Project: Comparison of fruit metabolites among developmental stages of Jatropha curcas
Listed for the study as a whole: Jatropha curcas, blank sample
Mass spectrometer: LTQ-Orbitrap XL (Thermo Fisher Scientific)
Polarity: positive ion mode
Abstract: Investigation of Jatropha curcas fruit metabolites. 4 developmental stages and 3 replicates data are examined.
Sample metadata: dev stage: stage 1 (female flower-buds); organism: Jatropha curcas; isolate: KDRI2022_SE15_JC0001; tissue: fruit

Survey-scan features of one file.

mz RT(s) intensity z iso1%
221.013 469 1.2e5 - -
540.612 471 3.3e5 - -
189.087 471 1.2e5 - -
427.029 471 1.1e5 - -
154.002 473 4.1e5 2 10
306.997 473 1.3e5 - -
204.992 477 4.7e5 - -
818.913 477 1.8e5 - -
351.013 478 2.2e5 1 11
265.050 478 1.6e5 - -
300.128 482 1.0e5 - -
150.058 484 8.0e5 - -
221.023 488 1.2e5 - -
201.992 493 2.0e5 - -
1119.725 495 1.1e5 - -
103.112 497 7.7e5 1 8
169.013 497 1.6e5 - -
265.091 501 7.0e5 1 11
187.024 501 4.1e5 1 8
136.062 501 3.8e5 - -
152.054 501 1.8e5 - -
354.085 501 1.6e5 1 16
205.034 501 1.5e5 - -
113.023 501 1.2e5 - -
158.003 503 8.3e5 1 4
127.039 503 3.1e5 - -
218.060 503 8.9e4 - -
283.263 504 6.2e5 - -
242.990 504 5.4e5 1 9
133.032 504 3.1e5 - -
177.034 504 2.9e5 - -
300.289 504 1.5e5 - -
104.053 504 1.3e5 - -
185.117 504 8.3e4 - -
227.016 506 1.9e5 - -
130.008 506 1.5e5 - -
166.035 506 1.2e5 - -
267.268 506 1.2e5 1 30
134.063 506 1.1e5 - -
297.058 506 9.9e4 - -
